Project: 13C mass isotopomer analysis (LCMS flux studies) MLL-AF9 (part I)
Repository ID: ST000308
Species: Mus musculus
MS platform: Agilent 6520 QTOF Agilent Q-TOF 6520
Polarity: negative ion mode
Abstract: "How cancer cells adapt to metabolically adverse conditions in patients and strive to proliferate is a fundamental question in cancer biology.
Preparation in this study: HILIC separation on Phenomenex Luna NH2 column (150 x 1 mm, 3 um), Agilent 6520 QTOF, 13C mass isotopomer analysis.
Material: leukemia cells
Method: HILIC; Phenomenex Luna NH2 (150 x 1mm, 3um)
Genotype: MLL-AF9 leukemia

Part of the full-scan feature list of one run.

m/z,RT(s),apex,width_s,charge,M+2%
223.168,231,1.8e3,12,-,-
336.082,231,1.7e3,30,-,-
369.238,231,1.3e3,23,-,-
185.153,232,4.7e3,25,1,-
365.253,232,1.7e3,13,-,-
890.540,232,1.4e3,41,1,-
782.534,233,1.9e3,51,-,-
326.033,233,1.4e3,30,-,-
334.082,234,3.8e3,31,-,-
321.074,234,2.3e3,54,-,-
905.520,234,1.6e3,15,1,-
535.354,234,1.4e3,23,-,-
236.104,235,5.0e3,21,1,-
775.540,235,5.0e3,42,-,-
220.145,235,4.4e3,21,-,-
441.328,235,1.3e3,9,-,-
241.179,237,1.5e3,16,-,-
890.553,237,1.4e3,10,-,-
463.345,238,3.2e3,8,-,-
427.320,238,1.6e3,20,-,-
365.118,238,1.4e3,22,-,-
331.146,239,2.7e3,10,-,-
393.370,239,2.5e3,17,-,-
661.532,239,2.2e3,42,-,-
391.289,239,2.0e3,64,-,-
268.160,239,1.3e3,22,-,-
235.179,240,5.2e3,65,-,-
168.065,240,3.4e3,34,-,-
405.331,240,1.5e3,13,-,-
875.530,240,1.3e3,35,-,-
359.116,241,4.0e3,26,-,-
187.134,241,1.4e3,11,-,-
271.226,242,4.4e3,23,-,-
901.543,242,2.8e3,58,-,-
275.053,242,2.6e3,96,1,51
877.543,242,1.5e3,42,-,-
799.546,243,4.1e3,42,-,-
279.199,243,2.6e3,18,-,-
408.155,243,1.7e3,22,-,-
345.095,244,3.1e3,7,-,-
187.131,244,1.5e3,34,-,-
481.173,244,1.3e3,61,-,-
393.365,245,1.9e3,17,-,-
674.513,245,1.9e3,37,-,-
602.233,245,1.4e3,24,-,-
675.509,245,1.3e3,42,-,-
401.052,245,1.3e3,39,-,-
287.094,246,1.6e3,17,-,-
389.304,247,3.1e3,59,-,-
253.144,247,2.2e3,16,-,-
311.219,247,1.6e3,23,-,-
715.452,247,1.4e3,10,-,-
325.183,247,1.3e3,17,-,-
685.580,248,1.8e3,10,-,-
311.163,248,1.7e3,6,-,-
227.188,248,1.6e3,7,-,-
677.544,248,1.4e3,24,-,-
93.034,248,1.3e3,68,-,-
209.153,248,1.3e3,15,-,-
701.539,249,3.6e3,47,-,-
543.102,249,2.1e3,51,-,-
138.019,249,1.7e3,16,-,-
692.652,249,1.4e3,78,-,-
313.178,249,1.3e3,23,-,-
791.521,250,3.3e3,73,-,-
403.333,250,1.9e3,26,-,-
622.288,251,1.6e3,46,-,-
526.144,252,4.0e3,60,-,-
756.522,252,2.5e3,33,-,-
902.547,252,1.6e3,54,-,-
815.544,252,1.5e3,38,-,-
185.027,252,1.3e3,16,-,-
738.500,253,3.5e3,7,-,-
487.399,253,2.0e3,24,1,-
627.498,254,3.5e3,29,1,-
755.527,254,1.6e3,39,-,-
326.032,254,1.3e3,11,-,-
659.198,255,4.3e3,62,-,-
286.099,255,2.9e3,76,-,-
810.519,255,1.6e3,58,-,-
243.062,255,1.5e3,44,-,-
369.232,255,1.4e3,6,-,-
445.138,255,1.4e3,14,-,-
173.117,256,2.2e3,38,-,-
408.156,256,1.7e3,26,-,-
790.518,257,6.1e3,76,-,-
621.286,257,3.2e3,40,-,-
805.488,257,1.5e3,41,-,-
346.065,257,1.3e3,9,-,-
602.235,257,1.3e3,41,-,-
793.307,258,2.4e3,71,-,-
623.286,258,1.9e3,24,-,-
539.141,259,1.9e3,56,-,-
663.483,259,1.8e3,27,1,66
553.194,259,1.5e3,38,-,-
580.079,259,1.4e3,35,-,-
802.574,259,1.2e3,16,-,-
221.081,260,2.1e3,22,-,-
166.029,260,1.7e3,21,-,-
487.398,260,1.7e3,11,-,-
272.103,260,1.6e3,47,-,-
227.200,260,1.4e3,11,-,-
171.012,260,1.4e3,13,-,-
601.232,261,4.1e3,69,-,-
335.221,261,2.7e3,30,-,-
855.502,261,1.9e3,35,1,-
831.503,261,1.8e3,39,-,-
371.199,261,1.6e3,16,-,-
661.200,261,1.6e3,36,3,-
271.222,261,1.4e3,12,-,-
825.566,261,1.3e3,9,-,-
719.215,262,2.5e3,62,1,-
903.559,262,2.1e3,43,1,44
858.528,262,1.7e3,11,-,-
223.028,262,1.5e3,47,-,-
468.149,262,1.3e3,8,-,-
467.154,263,4.4e3,43,-,-
702.544,264,2.4e3,71,1,-
359.116,265,4.7e3,54,-,-
792.524,265,3.0e3,73,-,-
345.094,266,3.5e3,18,1,-
207.011,266,2.4e3,20,-,-
867.542,267,3.3e3,56,-,-
371.067,267,2.5e3,26,-,-
527.143,267,2.2e3,55,-,-
853.274,267,1.4e3,58,-,-
769.550,267,1.4e3,11,-,-
369.066,268,5.8e3,28,-,-
879.559,268,1.3e3,41,-,-
754.553,268,1.2e3,26,-,-
881.520,269,6.2e3,45,-,-
685.583,269,1.6e3,14,-,-
213.149,269,1.5e3,34,-,-
794.310,270,1.5e3,65,-,-
171.055,270,1.4e3,12,-,-
736.528,271,3.0e3,11,-,-
74.007,271,2.9e3,24,-,-
311.150,271,1.7e3,17,-,-
419.084,271,1.3e3,25,-,-
660.201,272,2.7e3,57,1,-
539.323,272,1.6e3,45,-,-
171.059,272,1.5e3,27,-,-
369.231,272,1.3e3,6,-,-
401.049,272,1.3e3,52,-,-
868.545,273,2.1e3,65,-,-
731.527,273,1.9e3,32,-,-
741.519,273,1.6e3,26,-,-
568.492,273,1.4e3,42,-,-
291.100,274,2.0e3,28,-,-
882.523,275,3.3e3,38,-,-
907.535,275,2.6e3,37,1,-
347.089,275,1.4e3,41,-,-
720.221,276,1.5e3,21,-,-
491.339,277,5.7e3,37,-,-
544.449,277,4.1e3,67,1,-
360.121,277,1.7e3,77,-,-
685.593,278,1.5e3,28,-,-
277.154,279,2.6e3,26,1,-
492.341,280,2.9e3,31,-,-
394.281,280,2.5e3,32,-,-
171.100,280,1.8e3,45,-,-
434.175,280,1.5e3,37,-,-
287.096,280,1.4e3,35,-,-
644.523,281,1.7e3,31,-,-
408.162,281,1.4e3,14,-,-
211.092,282,3.3e3,29,-,-
688.554,282,1.3e3,19,-,-
147.044,283,4.5e3,22,-,-
501.414,283,2.6e3,40,-,-
622.484,283,1.5e3,10,-,-
493.340,283,1.3e3,41,-,-
481.176,283,1.2e3,11,-,-
793.519,284,1.4e3,10,-,-
165.074,285,6.0e3,25,-,-
272.101,285,1.5e3,11,-,-
843.538,286,1.8e3,9,-,-
159.102,286,1.7e3,32,-,-
701.532,286,1.6e3,4,-,-
227.199,286,1.4e3,46,-,-
786.509,287,2.5e3,32,-,-
243.176,287,1.5e3,9,-,-
718.439,289,1.4e3,30,-,-
819.532,290,2.2e3,43,-,-
793.528,290,1.4e3,37,-,-
272.105,290,1.3e3,4,-,-
623.313,290,1.3e3,11,-,-
129.091,291,2.2e3,43,-,-
572.466,291,1.5e3,21,-,-
825.560,292,1.8e3,48,-,-
145.086,293,3.8e3,33,-,-
657.276,293,1.6e3,37,-,-
176.044,293,1.3e3,45,-,-
778.533,294,1.4e3,13,-,-
915.477,294,1.4e3,29,1,-
546.127,296,2.7e3,26,-,-
243.170,296,1.4e3,11,-,-
661.525,296,1.3e3,21,1,-
351.217,297,1.5e3,26,-,-
470.152,297,1.3e3,17,-,-
468.151,299,3.4e3,26,-,-
61.988,300,2.5e3,24,-,-
204.085,300,2.1e3,20,-,-
271.151,300,1.4e3,17,-,-
802.560,301,1.5e3,10,1,-
754.540,301,1.3e3,43,-,-
281.247,302,1.4e3,29,-,-
722.505,303,5.0e3,51,-,-
662.225,303,2.1e3,24,-,-
586.340,303,1.8e3,43,1,-
598.306,304,3.7e3,37,-,-
778.537,304,2.5e3,61,-,-
825.569,304,1.9e3,41,-,-
724.505,304,1.6e3,45,-,-
764.542,305,2.7e3,10,-,-
647.493,305,2.0e3,29,-,-
263.138,305,1.5e3,37,-,-
585.337,308,4.9e3,40,-,-
583.323,308,2.7e3,42,1,-
723.508,308,1.9e3,54,-,-
827.556,308,1.9e3,26,-,-
229.152,308,1.4e3,40,-,-
683.588,309,2.7e3,134,-,-
701.537,309,1.6e3,23,-,-
126.019,309,1.5e3,32,-,-
595.287,310,4.7e3,43,-,-
809.515,310,3.3e3,37,-,-
798.537,311,3.7e3,41,-,-
842.539,311,3.6e3,18,-,-
753.556,311,2.5e3,142,-,-
623.491,311,2.1e3,31,-,-
204.983,311,2.0e3,24,-,-
649.298,311,1.8e3,56,-,-
862.546,311,1.6e3,24,-,-
179.055,312,5.8e3,51,-,-
886.551,312,2.9e3,28,-,-
781.492,312,2.0e3,35,-,-
619.427,312,1.7e3,26,-,-
406.166,313,3.4e3,34,-,-
557.308,313,2.0e3,54,1,-
827.566,313,1.7e3,15,-,-
377.085,313,1.6e3,117,-,-
865.578,313,1.4e3,53,-,-
666.591,313,1.3e3,18,1,-
465.160,314,4.8e3,31,-,-
570.465,314,4.7e3,56,1,42
596.288,314,1.9e3,42,-,-
723.502,314,1.7e3,11,-,-
701.520,314,1.5e3,22,-,-
754.551,314,1.4e3,17,-,-
217.029,315,3.7e3,49,-,-
800.547,315,3.3e3,56,-,-
214.064,315,2.5e3,30,-,-
866.559,315,2.1e3,70,-,-
457.170,315,1.7e3,16,-,-
345.097,315,1.7e3,7,-,-
826.560,316,3.2e3,94,-,-
98.007,316,2.9e3,23,-,-
170.076,316,2.4e3,28,-,-
321.084,316,2.1e3,10,-,-
850.599,316,1.6e3,62,-,-
282.083,317,1.6e3,38,-,-
836.534,318,2.3e3,23,-,-
229.083,318,1.9e3,23,-,-
828.564,318,1.6e3,13,-,-
743.534,318,1.5e3,21,-,-
115.073,319,4.5e3,50,-,-
478.373,320,2.2e3,57,-,-
733.557,320,1.4e3,12,-,-
847.637,321,1.8e3,47,-,-
792.552,321,1.3e3,19,-,-
795.504,322,3.2e3,30,-,-
621.484,322,3.0e3,52,-,-
171.134,322,1.8e3,9,-,-
477.370,323,6.1e3,64,-,-
622.480,323,3.0e3,53,-,-
836.538,323,2.0e3,27,-,-
777.552,324,3.0e3,67,-,-
599.478,324,2.7e3,29,-,-
239.075,324,1.8e3,42,-,-
479.368,325,2.7e3,63,-,-
798.522,325,2.3e3,34,-,-
345.092,325,1.6e3,10,-,-
828.556,325,1.6e3,68,-,-
130.084,325,1.3e3,25,-,-
796.536,326,1.8e3,44,-,-
698.569,326,1.6e3,72,-,-
844.549,331,5.8e3,91,-,-
688.548,331,3.9e3,48,-,-
801.558,331,2.5e3,69,-,-
700.545,331,1.4e3,15,-,-
597.482,333,5.6e3,54,-,-
827.575,333,1.7e3,47,-,-
689.555,334,2.6e3,62,-,-
547.468,334,2.0e3,47,-,-
829.284,335,1.7e3,109,-,-
820.572,335,1.2e3,8,-,-
701.531,336,1.5e3,22,-,-
598.479,337,5.0e3,51,-,-
754.556,338,1.4e3,22,-,-
871.549,340,5.1e3,53,1,14
713.188,340,1.5e3,85,-,-
560.464,340,1.5e3,21,-,-
695.499,341,3.1e3,44,-,-
548.463,341,2.5e3,50,-,-
289.058,341,1.8e3,13,-,-
848.633,342,1.5e3,40,1,-
697.504,342,1.3e3,40,-,-
718.527,342,1.3e3,7,-,-
659.538,343,6.1e3,67,-,-
546.463,343,4.5e3,61,-,-
824.553,343,2.0e3,12,1,-
796.546,343,1.6e3,7,-,-
802.555,344,5.4e3,64,1,-
227.199,344,1.5e3,69,-,-
479.176,344,1.3e3,28,-,-
394.279,345,1.7e3,43,-,-
517.148,345,1.5e3,196,-,-
805.550,345,1.4e3,46,1,-
717.436,346,5.8e3,53,-,-
345.093,347,1.6e3,16,-,-
804.551,348,2.6e3,58,-,-
503.100,348,1.3e3,8,-,-
702.544,349,3.1e3,66,1,22
718.437,349,2.8e3,48,-,-
579.074,349,1.5e3,13,-,-
864.582,350,1.4e3,7,-,-
690.519,351,1.9e3,55,1,-
778.554,351,1.7e3,33,-,-
261.056,351,1.4e3,75,-,-
845.556,352,5.3e3,58,-,-
74.024,352,1.5e3,24,-,-
559.466,354,1.8e3,43,-,-
515.279,354,1.4e3,106,-,-
390.165,354,1.2e3,20,-,-
559.469,355,1.9e3,31,-,-
846.603,356,2.5e3,7,-,-
718.525,356,1.5e3,19,-,-
660.538,357,2.7e3,56,-,-
466.166,357,1.8e3,8,-,-
841.550,358,3.5e3,54,-,-
407.157,358,1.5e3,6,-,-
701.529,358,1.5e3,21,-,-
848.611,358,1.3e3,16,-,-
713.502,358,1.3e3,41,-,-
707.526,359,1.7e3,48,-,-
733.545,360,3.7e3,42,-,-
826.550,360,2.0e3,7,-,-
289.061,360,1.7e3,39,-,-
345.092,360,1.6e3,9,-,-
910.553,361,6.1e3,40,-,-
716.515,361,4.6e3,32,1,-
728.552,361,3.1e3,110,1,-
466.161,361,1.7e3,4,-,-
215.034,361,1.4e3,12,-,-
115.075,362,3.5e3,22,-,-
642.591,362,1.4e3,143,-,-
558.464,363,4.4e3,61,-,-
846.619,363,2.5e3,10,-,-
686.605,363,2.3e3,201,-,-
771.526,363,1.4e3,72,-,-
743.515,364,3.5e3,55,-,-
658.576,364,3.4e3,166,-,-
712.492,364,2.0e3,83,-,-
666.596,366,2.2e3,68,-,-
445.134,366,1.8e3,19,-,-
131.060,366,1.7e3,6,-,-
841.577,367,3.7e3,47,-,-
765.551,367,3.5e3,64,-,-
515.150,367,2.9e3,175,-,-
560.466,368,1.9e3,51,-,-
660.546,369,2.0e3,40,-,-
669.609,369,1.6e3,196,-,-
867.581,369,1.4e3,27,-,-
590.484,370,1.8e3,66,-,-
390.827,370,1.5e3,44,-,-
388.827,370,1.5e3,86,-,-
685.604,371,2.6e3,191,-,-
687.561,371,2.0e3,13,-,-
744.526,371,1.5e3,50,-,-
866.586,372,2.3e3,63,-,-
369.238,372,1.8e3,108,-,-
804.560,372,1.6e3,16,-,-
848.609,373,1.3e3,19,-,-
670.616,374,2.9e3,189,1,-
345.096,374,1.9e3,10,-,-
407.161,374,1.8e3,16,-,-
445.130,376,2.0e3,153,-,-
395.092,376,1.5e3,155,-,-
846.623,377,2.2e3,7,-,-
516.153,379,1.3e3,69,-,-
824.478,381,1.9e3,10,-,-
748.517,382,1.5e3,7,-,-
242.174,383,2.3e3,10,-,-
466.164,384,2.8e3,16,-,-
242.176,384,2.1e3,60,-,-
389.305,384,1.7e3,91,-,-
227.201,384,1.3e3,12,-,-
289.060,385,1.7e3,23,-,-
744.539,385,1.4e3,38,-,-
588.477,388,2.3e3,93,-,-
